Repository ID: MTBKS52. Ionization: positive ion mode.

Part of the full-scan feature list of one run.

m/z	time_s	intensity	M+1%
135.943	6	1.3e1	-
145.927	7	3.5e1	-
143.956	8	1.8e1	-
186.951	10	2.5e1	-
114.960	10	1.4e1	-
135.942	12	1.4e1	-
118.942	13	1.6e1	-
128.951	14	3.6e1	-
135.944	18	1.5e1	-
158.954	19	7.8e1	-
128.948	20	3.7e1	-
117.933	21	2.9e1	-
145.926	21	2.3e1	-
107.948	23	1.5e1	-
303.883	23	1.2e1	-
128.944	26	2.8e1	-
158.957	28	7.7e1	-
186.954	29	2.4e1	-
130.963	32	4.8e1	-
139.960	33	1.7e1	-
158.957	35	6.7e1	-
107.948	35	1.4e1	-
142.959	36	1.3e1	-
135.941	37	2.0e1	-
145.926	38	3.0e1	-
114.968	38	1.5e1	-
146.161	41	6.6e1	-
145.931	41	2.2e1	-
132.996	42	3.9e1	-
441.865	42	7.1e1	-
412.911	42	6.0e1	-
555.838	42	5.9e1	-
557.834	42	3.7e1	-
757.810	42	2.4e1	-
358.840	42	1.6e1	-
902.757	42	1.2e1	-
700.772	43	7.1e1	-
270.936	43	6.8e1	-
526.881	43	5.9e1	-
614.857	43	4.2e1	-
443.859	43	4.1e1	-
130.014	43	3.8e1	-
613.845	43	3.6e1	-
116.981	43	3.2e1	-
241.994	43	3.2e1	-
243.010	43	2.8e1	-
185.957	43	2.6e1	-
110.305	43	1.7e1	-
244.867	43	5.1e1	-
496.893	43	4.9e1	-
110.261	43	4.6e1	-
152.032	43	3.4e1	-
446.813	43	3.3e1	-
756.817	43	3.1e1	-
222.899	43	3.0e1	-
153.028	43	2.6e1	-
783.785	43	2.3e1	-
512.793	43	2.2e1	-
368.861	43	2.0e1	-
868.809	43	1.4e1	-
286.883	43	1.4e1	-
256.933	44	5.3e1	-
300.891	44	5.2e1	-
100.021	44	4.9e1	-
285.887	44	3.6e1	-
115.986	44	3.6e1	-
105.001	44	3.4e1	-
127.025	44	1.8e1	-
105.961	44	1.3e1	-
1040.459	47	7.4e1	-
1044.431	47	7.2e1	74
1302.309	47	7.2e1	-
1390.272	47	5.1e1	-
804.543	48	7.6e1	-
1092.400	48	6.6e1	-
207.887	48	6.5e1	-
1286.322	48	3.9e1	-
1172.369	48	5.2e1	-
298.984	50	7.1e1	-
134.041	50	6.7e1	-
176.886	50	5.4e1	-
109.024	51	1.5e1	-
120.062	51	6.5e1	-
177.058	52	5.2e1	-
348.760	53	4.1e1	-
116.035	54	2.4e1	-
249.028	54	6.2e1	-
166.913	54	2.4e1	-
247.038	55	7.7e1	-
264.016	55	7.6e1	-
134.041	56	6.3e1	-
1749.498	56	5.7e1	-
255.094	56	3.0e1	-
106.047	56	1.4e1	-
885.224	56	7.3e1	-
652.208	56	7.0e1	-
109.024	56	6.2e1	-
115.035	56	5.7e1	-
1027.337	56	5.2e1	-
462.161	56	4.4e1	-
